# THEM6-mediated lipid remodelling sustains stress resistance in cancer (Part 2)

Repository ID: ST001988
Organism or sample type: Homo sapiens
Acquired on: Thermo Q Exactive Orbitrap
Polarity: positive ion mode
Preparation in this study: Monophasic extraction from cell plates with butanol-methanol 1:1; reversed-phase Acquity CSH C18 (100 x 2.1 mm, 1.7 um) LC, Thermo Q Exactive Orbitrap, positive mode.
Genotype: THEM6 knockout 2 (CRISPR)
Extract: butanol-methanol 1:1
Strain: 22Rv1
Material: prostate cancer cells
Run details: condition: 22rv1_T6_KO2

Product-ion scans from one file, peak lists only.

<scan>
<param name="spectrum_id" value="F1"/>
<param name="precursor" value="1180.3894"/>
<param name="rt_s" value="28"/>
<mass>617.380 441.272 635.393 485.297 855.523 547.345 784.480 1003.712 982.983 767.472</mass>
<I>1000 934 798 788 784 742 672 649 643 627</I>
</scan>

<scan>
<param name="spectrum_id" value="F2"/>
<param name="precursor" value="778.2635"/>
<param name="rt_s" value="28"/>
<mass>503.308 590.371 774.731 599.256 605.665 409.540 753.077</mass>
<I>1000 626 612 570 550 520 513</I>
</scan>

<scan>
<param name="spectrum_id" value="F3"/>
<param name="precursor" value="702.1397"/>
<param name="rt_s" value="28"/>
<mass>459.286 680.100 476.296 679.411 617.388 426.792 415.258</mass>
<I>1000 672 607 599 561 508 505</I>
</scan>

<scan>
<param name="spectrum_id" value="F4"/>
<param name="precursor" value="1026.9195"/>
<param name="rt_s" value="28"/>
<mass>441.271 459.282 810.509 898.553 854.541 899.553 503.313 485.290 573.346 502.323</mass>
<I>1000 879 759 701 658 639 636 629 628 626</I>
</scan>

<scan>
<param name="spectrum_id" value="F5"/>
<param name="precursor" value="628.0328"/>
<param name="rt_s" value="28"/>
<mass>503.311 459.280 415.256 547.336 591.359 520.332 504.310 564.360 441.269 476.306</mass>
<I>1000 927 841 560 334 269 249 243 218 210</I>
</scan>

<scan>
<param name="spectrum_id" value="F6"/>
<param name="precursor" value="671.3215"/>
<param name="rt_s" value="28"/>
<mass>415.254 459.280 635.387 503.307 547.339 608.397 591.366 441.274 502.327 564.361</mass>
<I>1000 749 443 326 292 292 288 277 253 232</I>
</scan>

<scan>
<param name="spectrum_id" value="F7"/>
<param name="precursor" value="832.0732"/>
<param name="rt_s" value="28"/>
<mass>599.011 537.686 684.680</mass>
<I>1000 984 922</I>
</scan>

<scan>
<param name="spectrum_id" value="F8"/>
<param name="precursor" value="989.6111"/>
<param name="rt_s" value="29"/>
<mass>441.270 459.282 986.615 855.533 573.353 766.481 414.272 872.540 943.584 635.392</mass>
<I>1000 831 815 785 479 396 386 374 359 343</I>
</scan>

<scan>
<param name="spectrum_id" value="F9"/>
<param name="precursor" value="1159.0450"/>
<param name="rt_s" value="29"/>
<mass>441.272 485.295 459.278 898.571 784.496 1004.619 573.346 854.535 1075.664 524.785</mass>
<I>1000 994 881 778 775 765 701 696 690 636</I>
</scan>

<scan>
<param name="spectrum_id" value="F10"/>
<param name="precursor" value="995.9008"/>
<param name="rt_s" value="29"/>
<mass>441.270 573.350 415.260 590.379 634.404 458.301 485.299 872.544 987.600 767.466</mass>
<I>1000 947 913 806 799 784 782 758 739 694</I>
</scan>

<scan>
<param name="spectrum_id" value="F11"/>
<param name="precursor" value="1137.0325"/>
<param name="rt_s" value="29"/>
<mass>942.594 988.628 986.590 441.271 987.622 810.508 415.258 1004.623 439.257 653.446</mass>
<I>1000 967 877 875 784 764 752 747 735 688</I>
</scan>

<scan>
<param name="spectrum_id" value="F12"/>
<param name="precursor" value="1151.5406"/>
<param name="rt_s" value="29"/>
<mass>441.267 1151.536 855.518 529.322 650.307 674.115 485.298</mass>
<I>1000 784 718 673 651 617 608</I>
</scan>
